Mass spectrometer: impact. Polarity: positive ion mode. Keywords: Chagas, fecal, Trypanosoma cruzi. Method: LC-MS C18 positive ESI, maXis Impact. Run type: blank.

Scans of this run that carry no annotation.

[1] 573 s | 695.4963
peak_mz	190.904	284.818	496.323	512.348	691.966	692.229	693.457
I(rel)	1.000	0.589	0.485	0.497	0.810	0.883	0.902

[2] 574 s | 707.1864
peak_mz	184.074	223.065	224.068	225.054	285.014	299.065	301.058	355.070	356.072	357.068	358.074	360.030	361.030	431.088
I(rel)	0.374	0.324	0.250	0.251	0.279	0.405	0.363	0.519	0.422	1.000	0.251	0.333	0.579	0.316

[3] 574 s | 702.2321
peak_mz	184.077	223.067	225.046	281.051	285.011	299.064	300.064	355.071	356.072	357.067	359.028	371.101	429.092	430.096
I(rel)	0.230	0.409	0.198	0.122	0.313	0.669	0.154	1.000	0.593	0.162	0.534	0.293	0.155	0.143

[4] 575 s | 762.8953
peak_mz	87.046	108.090	115.078	117.093	157.122	166.131	175.136	233.175	438.287	447.292	467.304	496.332	505.333	737.499
I(rel)	0.529	1.000	0.596	0.892	0.586	0.571	0.963	0.510	0.546	0.887	0.466	0.493	0.529	0.512

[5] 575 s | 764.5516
peak_mz	108.089	115.077	117.095	157.126	166.130	175.135	215.151	409.268	438.288	496.324	505.340	679.460	737.495	761.559
I(rel)	0.840	0.632	0.902	0.803	0.488	1.000	0.618	0.652	0.639	0.773	0.625	0.497	0.553	0.701

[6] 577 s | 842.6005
peak_mz	115.079	117.095	175.139	177.117	313.197	380.247	409.269	447.291	467.316	497.319	505.332	563.373	737.504	764.535
I(rel)	1.000	0.965	0.589	0.508	0.493	0.599	0.549	0.690	0.477	0.553	0.650	0.513	0.523	0.594

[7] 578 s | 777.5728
peak_mz	117.094	157.124	186.126	215.146	409.272	431.281	438.286	441.294	460.297	489.816	496.334	518.340	679.467	732.735
I(rel)	0.786	0.844	0.601	0.551	0.691	0.527	0.514	0.778	0.745	0.663	0.506	1.000	0.675	0.601

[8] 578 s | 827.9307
peak_mz	87.047	99.084	108.090	115.079	117.094	157.126	166.132	175.133	186.124	233.176	284.813	467.308	737.488	779.197
I(rel)	0.366	0.339	0.637	0.425	1.000	0.245	0.358	0.492	0.301	0.694	0.261	0.272	0.379	0.301

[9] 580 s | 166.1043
peak_mz	83.064	120.086	124.091	125.094	148.096	150.072
I(rel)	0.124	0.105	1.000	0.054	0.055	0.056

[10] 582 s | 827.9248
peak_mz	81.035	99.082	108.089	115.077	117.094	137.111	157.125	166.128	175.134	233.176	284.822	438.287	562.367	563.379
I(rel)	0.517	0.508	0.562	0.550	0.929	0.916	1.000	0.608	0.712	0.891	0.463	0.450	0.504	0.525

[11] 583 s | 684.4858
peak_mz	87.050	108.091	115.079	117.092	175.134	186.128	190.906	206.143	380.253	467.302	682.793
I(rel)	0.678	0.630	0.719	0.808	1.000	0.726	0.849	0.616	0.842	0.561	0.582

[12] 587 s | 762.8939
peak_mz	117.095	175.135	186.125	389.254	409.269	438.288	438.792	447.296	467.310	496.333	525.351	554.373	563.378	679.469
I(rel)	1.000	0.733	0.584	0.692	0.632	0.938	0.735	0.587	0.921	0.802	0.742	0.614	0.632	0.601

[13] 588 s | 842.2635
peak_mz	117.095	233.178	380.244	409.269	438.288	468.296	496.339	496.836	497.335	525.345	525.849	526.347	764.201	764.539
I(rel)	0.848	0.338	0.399	0.667	0.408	0.342	0.544	0.395	0.366	0.539	0.379	0.338	1.000	0.576

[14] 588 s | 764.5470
peak_mz	117.094	157.122	175.135	409.267	438.287	447.291	467.310	496.332	505.335	525.351	525.856	554.373	679.461	737.509
I(rel)	0.802	0.490	0.782	0.686	1.000	0.824	0.818	0.970	0.589	0.964	0.498	0.675	0.495	0.624

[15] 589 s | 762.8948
peak_mz	115.077	175.135	380.250	389.253	409.264	438.290	447.296	467.308	496.330	496.828	525.357	583.390	679.461	737.506
I(rel)	0.543	0.839	0.591	0.607	0.793	1.000	0.676	0.817	0.935	0.768	0.658	0.598	0.529	0.623

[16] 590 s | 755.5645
peak_mz	117.094	351.228	380.248	409.269	409.773	438.290	438.791	467.311	467.814	496.332	496.832	525.353	554.375	583.395
I(rel)	0.508	0.383	0.781	0.839	0.398	0.954	0.458	1.000	0.381	0.839	0.384	0.760	0.396	0.473

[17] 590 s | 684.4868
peak_mz	166.129	186.128	233.178	284.816	389.242	409.271	438.283	467.812	525.362	583.395	599.378	680.963
I(rel)	0.696	0.570	0.859	0.948	0.667	0.726	0.645	0.563	0.645	1.000	0.592	0.585

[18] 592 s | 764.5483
peak_mz	117.095	389.250	438.289	438.795	447.295	467.309	467.816	496.330	505.336	525.354	554.371	563.378	679.466	737.503
I(rel)	0.563	0.554	1.000	0.497	0.611	0.527	0.514	0.645	0.513	0.606	0.544	0.482	0.493	0.542

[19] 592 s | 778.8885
peak_mz	117.095	175.136	284.815	409.271	438.289	467.315	489.327	496.331	518.345	554.371	679.461	764.194	764.529	777.028
I(rel)	0.787	1.000	0.713	0.921	0.660	0.676	0.883	0.623	0.670	0.617	0.644	0.676	0.878	0.654

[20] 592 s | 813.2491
peak_mz	99.085	108.088	117.093	157.126	409.273	438.289	447.296	467.312	554.375	764.192	764.536	764.867	795.545	809.557
I(rel)	0.347	0.436	0.715	0.748	0.409	0.332	0.427	0.320	0.377	1.000	0.739	0.872	0.341	0.460

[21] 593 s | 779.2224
peak_mz	157.125	389.250	409.266	438.285	447.291	467.309	496.328	525.359	525.861	612.418	764.195	764.532	776.780	777.018
I(rel)	0.708	0.559	0.523	0.580	0.497	0.882	1.000	0.734	0.457	0.482	0.902	0.928	0.595	0.457

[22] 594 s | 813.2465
peak_mz	108.088	117.094	137.108	157.122	166.131	175.136	233.178	402.263	482.314	764.192	764.528	764.869	795.557	809.548
I(rel)	0.348	0.650	0.356	0.271	0.420	0.567	0.325	0.248	0.358	0.544	1.000	0.487	0.248	0.286

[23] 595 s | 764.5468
peak_mz	117.094	175.136	409.269	438.289	467.313	467.817	496.330	496.832	505.337	525.350	554.374	563.376	679.463	737.501
I(rel)	0.930	0.669	0.921	1.000	0.866	0.734	0.989	0.672	0.667	1.000	0.567	0.710	0.616	0.630

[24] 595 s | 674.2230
peak_mz	87.047	115.079	175.134	186.127	233.174	284.812	342.777	373.238	389.248	438.786	463.291	496.329	670.473	670.971
I(rel)	0.491	0.824	0.755	0.591	1.000	0.649	0.573	0.474	0.596	0.544	0.596	0.696	0.491	0.696

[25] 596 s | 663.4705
peak_mz	99.083	117.094	175.133	284.819	380.250	417.284	424.278	439.286	482.316	504.329	505.333	661.443	661.968
I(rel)	0.618	0.711	0.462	0.600	0.373	0.515	0.373	0.356	0.342	0.360	0.351	1.000	0.475

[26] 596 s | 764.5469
peak_mz	117.094	409.269	409.772	438.288	447.291	467.310	467.814	496.331	496.833	505.334	525.353	554.369	679.462	737.504
I(rel)	0.541	1.000	0.431	0.844	0.392	0.891	0.419	0.751	0.412	0.514	0.622	0.526	0.397	0.492

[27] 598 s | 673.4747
peak_mz	107.970	117.093	133.089	175.133	284.819	389.251	424.266	429.284	447.292	467.311	489.316	505.331	669.968	670.466
I(rel)	0.400	1.000	0.452	0.622	0.661	0.517	0.344	0.404	0.509	0.344	0.448	0.535	0.891	0.991

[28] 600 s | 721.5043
peak_mz	87.049	175.135	284.809	656.452	717.976	718.488
I(rel)	0.989	1.000	0.907	0.866	0.989	0.969

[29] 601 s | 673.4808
peak_mz	87.048	115.081	175.136	396.249	431.285	438.304	489.330	554.376	554.880	612.922	641.429	669.972	670.468	671.455
I(rel)	0.239	0.236	0.256	0.247	0.244	0.264	0.296	0.301	0.253	0.301	0.287	0.546	1.000	0.383

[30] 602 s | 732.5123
peak_mz	176.069	190.905	284.813	695.245	721.731	729.506
I(rel)	0.694	0.685	1.000	0.901	0.965	0.946

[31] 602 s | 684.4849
peak_mz	117.094	157.122	175.139	284.816	467.301	504.839	505.337	554.375	576.379	583.387	679.463	680.960	681.457	682.789
I(rel)	0.559	0.587	1.000	0.492	0.755	0.509	0.536	0.665	0.492	0.609	0.609	0.956	0.755	0.877

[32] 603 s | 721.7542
peak_mz	117.094	548.857	719.480
I(rel)	0.660	0.491	1.000

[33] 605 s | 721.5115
peak_mz	117.095	175.134	284.811	410.274	467.801	554.387	583.897	621.412	710.732	719.501
I(rel)	1.000	0.858	0.664	0.574	0.642	0.619	0.612	0.642	0.590	0.590

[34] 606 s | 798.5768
peak_mz	115.077	117.094	175.135	190.905	233.179	342.772	389.251	438.293	467.308	496.842	679.465	763.855	764.184	795.546
I(rel)	0.838	1.000	0.681	0.817	0.901	0.466	0.518	0.435	0.498	0.560	0.524	0.466	0.435	0.875

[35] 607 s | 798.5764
peak_mz	99.085	117.094	157.124	175.133	233.176	447.286	496.324	496.832	505.336	621.418	754.266	795.048	795.544
I(rel)	0.439	1.000	0.415	0.494	0.490	0.474	0.450	0.387	0.549	0.360	0.367	0.553	0.652

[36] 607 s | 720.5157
peak_mz	512.330	717.148	717.501	720.506
I(rel)	0.175	0.161	0.307	1.000

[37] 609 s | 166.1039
peak_mz	83.065	103.056	107.064	120.085	123.094	124.090	125.089	148.089
I(rel)	0.084	0.076	0.134	0.102	0.052	1.000	0.084	0.059

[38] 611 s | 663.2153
peak_mz	117.095	175.137	284.815	380.248	409.264	431.281	467.312	496.835	525.349	554.381	577.376	583.899	634.427	661.463
I(rel)	0.447	0.489	0.421	0.493	0.519	0.464	0.515	0.655	0.859	0.349	0.438	0.374	0.345	1.000

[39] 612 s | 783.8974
peak_mz	117.095	175.138	438.290	447.299	467.312	525.350	764.200	764.532	764.863	765.200	780.265	780.517	780.769	781.036
I(rel)	0.431	0.319	0.286	0.289	0.277	0.409	0.967	0.936	0.740	0.353	0.718	1.000	0.448	0.409

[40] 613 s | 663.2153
peak_mz	81.037	117.095	284.816	313.196	351.221	409.268	438.289	467.316	490.817	525.349	525.859	554.373	555.379	661.458
I(rel)	0.381	0.481	0.422	0.473	0.351	1.000	0.431	0.456	0.485	0.372	0.347	0.523	0.452	0.946

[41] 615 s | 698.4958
peak_mz	87.048	115.078	117.098	190.907	694.977	695.227	695.473	695.736	695.987	696.225	696.462	696.965
I(rel)	0.140	0.161	0.197	0.184	0.615	0.708	1.000	0.437	0.633	0.365	0.279	0.136

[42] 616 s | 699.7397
peak_mz	366.233	643.429	684.969	688.463	696.219	696.470	697.412	697.465	697.799	698.131
I(rel)	0.358	0.304	0.296	0.354	0.545	0.362	0.350	0.658	1.000	0.315

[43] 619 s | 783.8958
peak_mz	157.124	380.240	389.254	409.263	438.283	467.313	525.354	525.853	583.393	737.505	764.532	780.276	780.519	780.782
I(rel)	0.467	0.463	0.790	0.768	0.611	0.688	0.797	0.607	0.533	0.502	0.804	0.832	1.000	0.498

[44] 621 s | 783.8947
peak_mz	117.094	175.135	409.274	438.288	467.310	505.343	525.344	554.373	583.389	679.469	737.495	780.034	780.530	780.781
I(rel)	0.733	0.410	0.450	1.000	0.678	0.675	0.483	0.508	0.456	0.684	0.520	0.642	0.867	0.675

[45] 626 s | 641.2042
peak_mz	184.889	438.284	638.183	638.768	639.096	639.415
I(rel)	0.517	0.502	0.401	0.510	1.000	0.692

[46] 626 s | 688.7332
peak_mz	177.116	424.269	435.286	467.298	496.322	497.323	533.344	579.371	612.404	668.808	684.975	685.217	685.466
I(rel)	0.381	0.539	0.386	0.513	0.807	0.412	0.474	0.346	0.408	0.373	0.443	1.000	0.671

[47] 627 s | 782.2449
peak_mz	175.136	186.125	389.256	409.263	438.287	467.304	496.323	496.830	525.350	554.881	779.025	779.532	779.790	780.531
I(rel)	0.457	0.488	0.667	0.837	0.521	0.791	0.501	0.438	1.000	0.419	0.521	0.719	0.537	0.504

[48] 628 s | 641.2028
peak_mz	117.094	190.905	638.762	639.105	639.446
I(rel)	0.462	0.368	0.513	0.657	1.000

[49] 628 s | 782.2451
peak_mz	175.135	186.127	380.248	389.250	409.266	438.287	438.790	467.307	496.332	554.369	563.378	583.394	737.501	780.285
I(rel)	0.554	0.539	0.892	0.643	0.684	1.000	0.532	0.944	0.587	0.710	0.562	0.825	0.680	0.610

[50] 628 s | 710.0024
peak_mz	437.277	554.372	612.419	673.448	689.962	699.986	706.485	706.808	707.142	707.481	707.817	707.977	708.146	708.471
I(rel)	0.406	0.662	0.396	0.425	0.493	0.565	0.474	0.531	0.947	1.000	0.609	0.507	0.498	0.522

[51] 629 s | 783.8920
peak_mz	117.095	175.133	380.246	389.256	409.770	438.288	467.311	496.328	505.330	525.353	525.850	554.374	612.405	780.515
I(rel)	0.431	0.405	0.445	0.438	0.407	1.000	0.503	0.688	0.396	0.485	0.452	0.653	0.501	0.546

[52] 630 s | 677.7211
peak_mz	673.946	674.149	674.205	674.458	674.710	674.968	675.482
I(rel)	0.454	0.239	1.000	0.392	0.523	0.216	0.259

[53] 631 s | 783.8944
peak_mz	117.094	175.135	186.127	380.251	409.265	438.291	447.293	467.314	496.326	496.835	525.354	554.365	554.875	583.392
I(rel)	0.419	0.589	0.524	0.820	0.774	0.925	0.455	1.000	0.928	0.542	0.843	0.669	0.401	0.434

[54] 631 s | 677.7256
peak_mz	80.952	175.135	380.248	519.333	525.854	554.368	583.391	673.960	674.211	674.462	674.708	675.492
I(rel)	0.212	0.188	0.239	0.258	0.229	0.190	0.234	0.270	1.000	0.882	0.364	0.231

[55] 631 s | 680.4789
peak_mz	117.094	314.198	554.368	676.971	677.368	677.457	677.709	677.790	677.960	678.146	678.211	678.458	678.703	680.469
I(rel)	0.057	0.062	0.059	0.050	0.066	0.875	1.000	0.116	0.940	0.079	0.694	0.424	0.055	0.434

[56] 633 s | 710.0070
peak_mz	115.078	117.096	409.769	467.314	527.343	688.714	689.214	706.798	707.143	707.464
I(rel)	0.610	0.473	0.429	0.593	0.467	0.478	0.720	0.445	0.571	1.000

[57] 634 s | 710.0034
peak_mz	313.205	641.954	687.473	695.461	699.723	706.471	707.056	707.460	707.528	708.458
I(rel)	0.256	0.256	0.256	0.249	0.269	0.246	0.253	1.000	0.376	0.576

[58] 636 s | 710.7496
peak_mz	208.895	438.285	454.963	467.315	707.227	707.476	708.450
I(rel)	0.475	0.827	0.494	0.747	0.840	1.000	0.660

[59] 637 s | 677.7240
peak_mz	117.094	244.168	438.292	583.394	656.463	670.987	673.954	674.219	674.457	674.721	674.973	675.474	675.973	677.714
I(rel)	0.031	0.026	0.031	0.035	0.034	0.028	0.041	0.071	0.066	0.044	0.036	0.092	0.036	1.000

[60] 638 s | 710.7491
peak_mz	80.952	496.330	496.835	583.883	688.717	707.473	708.466
I(rel)	0.583	0.639	0.625	0.542	0.667	0.687	1.000
